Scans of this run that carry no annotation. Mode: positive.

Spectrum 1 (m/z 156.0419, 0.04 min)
{"peaks": [[55.935, 2], [72.938, 35], [73.938, 2], [74.097, 16], [90.948, 16], [92.112, 2], [108.958, 4], [113.964, 52], [114.965, 3], [115.964, 4], [130.063, 11], [131.974, 35], [132.975, 3], [156.042, 100]]}

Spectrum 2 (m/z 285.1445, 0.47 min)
{"peaks": [[70.066, 62], [72.081, 18], [84.081, 100], [86.097, 28], [98.060, 85], [110.072, 18], [116.071, 24], [130.086, 18], [176.071, 16], [221.128, 83], [235.107, 18], [239.139, 15], [267.135, 16], [285.147, 58]]}

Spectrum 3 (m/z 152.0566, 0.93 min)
{"peaks": [[56.050, 9], [56.966, 6], [70.943, 8], [80.050, 5], [84.081, 12], [110.060, 8], [111.044, 6], [111.969, 10], [123.044, 14], [123.091, 7], [124.076, 9], [134.060, 13], [135.092, 7], [152.057, 100]]}

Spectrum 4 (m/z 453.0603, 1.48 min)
{"peaks": [[53.074, 5], [84.082, 9], [110.072, 5], [140.068, 15], [162.055, 8], [238.038, 16], [256.049, 10], [264.017, 65], [265.023, 7], [282.028, 100], [283.033, 8], [300.037, 8], [423.021, 6], [453.057, 32]]}

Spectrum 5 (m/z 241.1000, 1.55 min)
{"peaks": [[61.012, 7], [70.066, 18], [84.081, 8], [91.898, 6], [106.106, 6], [133.031, 14], [147.091, 9], [186.837, 7], [241.100, 100]]}

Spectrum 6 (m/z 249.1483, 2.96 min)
{"peaks": [[84.081, 27], [84.960, 15], [86.097, 15], [95.086, 14], [107.086, 25], [145.101, 19], [161.133, 25], [165.000, 15], [175.148, 14], [185.133, 21], [189.128, 91], [203.143, 49], [231.137, 100], [249.147, 74]]}

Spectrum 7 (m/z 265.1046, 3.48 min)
{"peaks": [[69.071, 6], [83.055, 5], [83.086, 5], [84.081, 17], [117.140, 6], [120.081, 12], [152.984, 6], [187.956, 6], [219.149, 9], [221.115, 10], [265.105, 100]]}

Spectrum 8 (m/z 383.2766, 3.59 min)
{"peaks": [[70.066, 11], [72.081, 7], [84.081, 15], [86.097, 16], [92.919, 7], [130.087, 7], [143.139, 5], [184.930, 6], [213.004, 6], [325.216, 7], [383.276, 100]]}

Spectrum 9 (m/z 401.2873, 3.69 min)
{"peaks": [[70.066, 8], [72.081, 14], [84.081, 9], [86.097, 12], [116.071, 9], [245.763, 5], [401.287, 100]]}

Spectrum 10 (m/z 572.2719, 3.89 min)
{"peaks": [[70.066, 6], [84.081, 6], [86.097, 13], [116.071, 5], [120.081, 5], [134.065, 6], [155.000, 5], [323.386, 6], [438.116, 6], [572.272, 100]]}

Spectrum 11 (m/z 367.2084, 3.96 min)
{"peaks": [[50.077, 5], [69.898, 4], [70.066, 6], [84.081, 10], [86.097, 8], [175.820, 5], [231.966, 5], [367.210, 100]]}

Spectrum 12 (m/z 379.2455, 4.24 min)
{"peaks": [[69.071, 9], [70.066, 21], [81.070, 8], [84.081, 8], [95.086, 6], [102.098, 6], [193.887, 7], [198.016, 7], [356.704, 7], [361.286, 13], [379.245, 100]]}

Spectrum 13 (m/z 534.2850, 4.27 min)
{"peaks": [[84.082, 6], [86.097, 7], [147.055, 9], [527.071, 7], [534.287, 100]]}

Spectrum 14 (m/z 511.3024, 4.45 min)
{"peaks": [[72.082, 6], [86.097, 14], [137.005, 7], [150.957, 7], [151.931, 6], [260.130, 8], [290.751, 7], [323.983, 7], [511.301, 100]]}

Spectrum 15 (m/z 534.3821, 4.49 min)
{"peaks": [[84.081, 21], [140.068, 27], [144.102, 100], [159.117, 5], [194.042, 3], [206.117, 5], [230.983, 2], [362.231, 5], [368.231, 3], [387.030, 2], [429.223, 3], [447.241, 7], [465.251, 11], [534.378, 13]]}

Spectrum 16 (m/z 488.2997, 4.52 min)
{"peaks": [[81.070, 5], [86.097, 8], [107.086, 7], [109.101, 6], [116.071, 6], [135.116, 8], [145.102, 5], [149.096, 9], [159.116, 6], [199.148, 5], [447.241, 8], [465.255, 11], [470.285, 12], [488.297, 100]]}

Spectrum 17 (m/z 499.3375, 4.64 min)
{"peaks": [[111.043, 3], [140.069, 9], [142.026, 17], [235.800, 4], [292.036, 4], [499.341, 100]]}

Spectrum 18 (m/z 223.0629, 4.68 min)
{"peaks": [[56.966, 32], [58.066, 14], [81.071, 22], [93.070, 10], [95.086, 23], [107.086, 15], [109.101, 12], [113.989, 11], [181.101, 29], [182.854, 11], [193.101, 17], [208.124, 15], [215.119, 28], [223.063, 100]]}

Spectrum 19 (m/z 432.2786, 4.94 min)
{"peaks": [[86.097, 7], [104.111, 4], [148.814, 5], [181.134, 15], [219.979, 5], [225.160, 12], [432.280, 100]]}

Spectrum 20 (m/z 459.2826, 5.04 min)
{"peaks": [[81.071, 6], [95.086, 14], [107.086, 8], [121.102, 7], [133.101, 10], [135.117, 7], [160.121, 6], [169.095, 6], [175.112, 6], [201.164, 9], [347.161, 6], [366.203, 6], [400.244, 12], [459.283, 100]]}

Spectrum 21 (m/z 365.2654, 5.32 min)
{"peaks": [[230.983, 4], [325.723, 4], [365.267, 100]]}

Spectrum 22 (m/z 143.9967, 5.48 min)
{"peaks": [[56.966, 10], [70.014, 5], [79.018, 52], [84.960, 100], [88.024, 48], [97.008, 7], [97.992, 3], [102.971, 31], [116.002, 6], [120.023, 8], [120.981, 16], [121.966, 21], [122.019, 86], [134.013, 8]]}

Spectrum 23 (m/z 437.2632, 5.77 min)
{"peaks": [[60.010, 5], [223.268, 5], [343.666, 6], [437.263, 100]]}

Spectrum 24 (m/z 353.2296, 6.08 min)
{"peaks": [[65.096, 4], [80.094, 5], [96.927, 4], [230.140, 6], [240.974, 6], [251.912, 5], [353.230, 100]]}

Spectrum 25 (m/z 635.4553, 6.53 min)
{"peaks": [[142.936, 4], [152.025, 4], [160.085, 4], [243.090, 6], [301.952, 4], [319.194, 23], [337.205, 100], [338.206, 5], [355.216, 88], [356.219, 7], [364.817, 4], [366.846, 4], [378.231, 11], [528.657, 5]]}

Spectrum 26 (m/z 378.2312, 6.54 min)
{"peaks": [[68.097, 4], [123.044, 3], [149.060, 6], [158.169, 3], [163.076, 7], [243.090, 10], [261.101, 8], [319.194, 29], [337.205, 100], [338.207, 9], [355.215, 71], [356.221, 4], [360.220, 4], [378.231, 8]]}

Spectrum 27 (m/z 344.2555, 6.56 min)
{"peaks": [[81.071, 2], [127.105, 2], [212.136, 2], [232.136, 2], [344.257, 100]]}

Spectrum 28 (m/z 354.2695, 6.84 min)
{"peaks": [[79.022, 14], [93.037, 14], [95.016, 27], [117.073, 18], [131.894, 13], [354.270, 100]]}

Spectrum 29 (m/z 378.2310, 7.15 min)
{"peaks": [[97.074, 3], [337.204, 45], [355.215, 100], [356.219, 8], [361.194, 5], [373.224, 22]]}

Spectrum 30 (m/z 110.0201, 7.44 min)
{"peaks": [[55.055, 1], [67.055, 6], [67.936, 3], [68.943, 2], [69.070, 3], [72.938, 4], [77.999, 3], [81.071, 1], [86.007, 3], [87.005, 100], [88.005, 18], [90.948, 2], [96.010, 19], [97.010, 18]]}

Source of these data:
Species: Rattus norvegicus
Instrument: Q Exactive
Sample: time: time point 1; latitude and longitude as deposited: 42.06 N, 87.67 W; method: C18 reverse phase, positive mode, Q Exactive; material: feces; strain: Sprague Dawley; treatment: prebiotic diet (GOS and polydextrose); extract: methanol-water methanol-water (1:1)
Dataset: ONR Primary - Stool and Plasma
